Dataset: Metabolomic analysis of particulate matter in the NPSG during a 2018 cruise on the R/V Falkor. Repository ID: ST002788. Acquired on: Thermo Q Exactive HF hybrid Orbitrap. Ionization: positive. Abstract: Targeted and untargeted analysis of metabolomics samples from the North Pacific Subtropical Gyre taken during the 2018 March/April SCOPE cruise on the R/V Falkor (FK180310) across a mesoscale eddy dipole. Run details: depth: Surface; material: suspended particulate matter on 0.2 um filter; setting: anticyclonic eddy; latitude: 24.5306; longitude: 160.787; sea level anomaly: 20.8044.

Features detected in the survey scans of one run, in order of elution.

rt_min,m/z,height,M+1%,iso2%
13.97,216.123,3.3e4,-,-
13.97,340.945,3.2e4,-,-
13.97,161.133,3.1e4,-,-
13.98,258.134,5.9e4,-,-
13.98,172.097,5.3e4,-,-
13.98,346.223,5.3e4,-,-
13.98,192.062,3.8e4,-,-
13.98,278.212,3.7e4,-,-
13.98,102.128,3.6e4,-,-
13.98,418.244,3.1e4,-,-
14.00,90.056,4.2e4,-,-
14.00,188.092,2.8e4,-,-
14.05,117.103,3.9e4,-,-
14.06,349.969,3.5e4,-,-
14.06,98.097,3.3e4,-,-
14.06,236.150,3.2e4,-,-
14.06,228.160,3.0e4,-,-
14.08,271.191,2.9e4,-,-
14.08,110.105,2.9e4,-,-
14.08,140.107,2.8e4,-,-
14.09,153.102,3.4e4,-,-
14.09,243.978,3.1e4,-,-
14.14,142.123,4.0e4,-,-
14.14,157.980,3.7e4,-,-
14.14,286.165,3.1e4,-,-
14.16,88.040,3.8e4,-,-
14.16,199.181,3.2e4,-,-
14.16,285.133,3.1e4,-,-
14.17,165.064,5.0e4,-,-
14.17,410.239,3.4e4,-,-
14.19,227.212,3.8e4,-,-
14.19,140.997,3.6e4,-,-
14.19,275.149,3.5e4,-,-
14.19,159.117,3.4e4,-,-
14.19,335.189,3.2e4,-,-
14.20,130.050,3.3e4,-,-
14.20,273.170,3.1e4,-,-
14.20,140.107,2.9e4,-,-
14.20,341.995,2.9e4,-,-
14.22,103.087,1.1e5,-,-
14.22,112.087,8.0e4,-,-
14.22,418.244,3.8e4,-,-
14.22,136.087,3.3e4,-,-
14.23,147.081,3.0e4,-,-
14.23,132.066,2.9e4,-,-
14.25,284.295,3.4e4,-,-
14.25,337.205,3.2e4,-,-
14.25,177.055,3.1e4,-,-
14.27,94.546,2.4e5,-,-
14.27,143.067,4.1e4,-,-
14.28,189.160,1.1e5,-,-
14.28,192.102,3.2e4,-,-
14.30,436.255,4.3e4,-,-
14.31,114.956,3.5e4,-,-
14.33,71.050,3.4e4,-,-
14.34,302.160,6.0e4,-,-
14.34,228.160,3.0e4,-,-
14.36,473.964,3.0e4,-,-
14.38,113.108,2.4e5,-,-
14.38,97.077,2.4e5,-,-
14.38,75.056,2.3e5,-,-
14.38,85.077,2.1e5,-,-
14.38,94.546,2.1e5,-,-
14.38,129.102,1.9e5,-,-
14.38,126.066,1.9e5,-,-
14.38,140.082,1.8e5,-,-
14.38,128.082,1.7e5,-,-
14.38,113.071,1.5e5,-,-
14.38,127.087,1.4e5,-,-
14.38,129.066,1.3e5,-,-
14.38,131.082,1.2e5,-,-
14.38,103.051,1.2e5,-,-
14.38,122.072,1.0e5,-,-
14.38,117.103,9.5e4,-,-
14.38,112.051,8.3e4,-,-
14.38,138.100,8.1e4,-,-
14.38,166.098,6.0e4,-,-
14.38,152.082,5.9e4,-,-
14.38,165.114,4.7e4,-,-
14.38,114.055,3.6e4,-,-
14.38,199.181,3.6e4,-,-
14.38,297.049,3.3e4,-,-
14.39,185.154,4.6e4,-,-
14.39,157.980,3.5e4,-,-
14.39,216.123,3.0e4,-,-
14.41,166.144,3.8e4,-,-
14.42,108.081,3.6e4,-,-
14.42,360.238,3.5e4,-,-
14.44,244.191,3.7e4,-,-
14.44,140.079,3.5e4,-,-
14.44,335.190,3.3e4,-,-
14.45,282.970,8.7e4,-,-
14.45,275.149,3.7e4,-,-
14.45,390.212,3.6e4,-,-
14.45,410.239,3.6e4,-,-
14.45,260.988,3.3e4,-,-
14.45,192.102,3.2e4,-,-
14.45,218.103,2.9e4,-,-
14.47,94.547,2.2e5,-,-
14.47,324.202,8.0e4,-,-
14.47,299.186,3.5e4,-,-
14.47,277.200,3.4e4,-,-
14.48,113.097,4.9e4,-,-
14.48,203.092,4.0e4,-,-
14.48,147.081,3.7e4,-,-
14.50,406.244,4.8e4,-,-
14.50,251.164,4.0e4,-,-
14.50,327.180,3.9e4,-,-
14.50,156.983,3.6e4,-,-
14.50,142.123,3.6e4,-,-
14.50,308.091,3.1e4,-,-
14.53,130.159,5.7e4,-,-
14.53,136.076,4.2e4,-,-
14.53,223.945,4.0e4,-,-
14.53,300.181,2.9e4,-,-
14.53,273.170,2.9e4,-,-
14.54,350.218,7.8e4,-,-
14.54,394.244,4.2e4,-,-
14.54,178.123,4.1e4,-,-
14.54,418.244,3.5e4,-,-
14.56,169.122,7.9e4,-,-
14.56,207.102,3.9e4,-,-
14.56,149.133,3.9e4,-,-
14.56,304.212,3.9e4,-,-
14.56,85.029,3.3e4,-,-
14.56,110.069,2.8e4,-,-
14.57,133.097,4.6e4,-,-
14.57,90.056,4.3e4,-,-
14.57,182.078,3.7e4,-,-
14.57,139.087,3.6e4,-,-
14.57,376.197,3.5e4,-,-
14.57,138.055,3.3e4,-,-
14.57,192.139,3.0e4,-,-
14.57,110.105,3.0e4,-,-
14.59,94.546,2.1e5,-,-
14.59,198.149,4.3e4,-,-
14.59,220.155,3.4e4,-,-
14.59,130.050,3.2e4,-,-
14.59,284.988,3.1e4,-,-
14.61,93.022,3.6e4,-,-
14.61,243.160,2.9e4,-,-
14.62,278.212,4.0e4,-,-
14.62,374.218,3.8e4,-,-
14.62,214.144,3.6e4,-,-
14.62,154.123,3.6e4,-,-
14.62,140.107,3.5e4,-,-
14.62,71.050,3.2e4,-,-
14.62,120.033,3.0e4,-,-
14.64,121.065,6.3e4,-,-
14.64,119.069,4.3e4,-,-
14.64,184.105,4.0e4,-,-
14.65,101.028,3.4e4,-,-
14.67,240.998,3.8e4,-,-
14.70,167.013,3.2e4,-,-
14.70,396.970,3.0e4,-,-
14.71,95.050,8.2e4,-,-
14.71,175.112,3.6e4,-,-
14.71,84.045,2.8e4,-,-
14.73,94.547,2.0e5,-,-
14.74,102.067,3.5e4,-,-
14.74,131.107,3.1e4,-,-
14.74,128.082,2.9e4,-,-
14.76,364.233,7.9e4,-,-
14.76,290.269,3.8e4,-,-
14.76,318.155,3.4e4,-,-
14.76,143.067,3.2e4,-,-
14.76,105.066,3.2e4,-,-
14.77,290.196,6.0e4,-,-
14.77,277.199,4.5e4,-,-
14.77,366.213,4.3e4,-,-
14.77,182.078,4.3e4,-,-
14.77,360.202,4.0e4,-,-
14.77,340.960,4.0e4,-,-
14.77,236.150,3.6e4,-,-
14.77,161.133,3.3e4,-,-
14.79,241.943,5.8e4,-,-
14.79,191.107,4.1e4,-,-
14.79,227.092,3.6e4,-,-
14.81,83.086,4.2e4,-,-
14.81,196.097,3.7e4,-,-
14.81,228.160,3.1e4,-,-
14.81,396.970,3.0e4,-,-
14.82,284.295,3.8e4,-,-
14.82,96.089,3.8e4,-,-
14.82,275.149,3.8e4,-,-
14.82,272.150,3.3e4,-,-
14.82,98.097,3.3e4,-,-
14.82,140.107,2.9e4,-,-
14.84,227.212,3.4e4,-,-
14.84,177.055,3.3e4,-,-
14.84,226.144,3.0e4,-,-
14.85,94.546,2.2e5,-,-
14.85,272.186,2.9e4,-,-
14.87,117.103,3.0e4,-,-
14.88,143.067,3.1e4,-,-
14.90,83.537,4.1e4,-,-
14.90,102.128,3.7e4,-,-
14.90,145.086,3.2e4,-,-
14.90,329.196,3.1e4,-,-
14.91,84.045,3.5e4,-,-
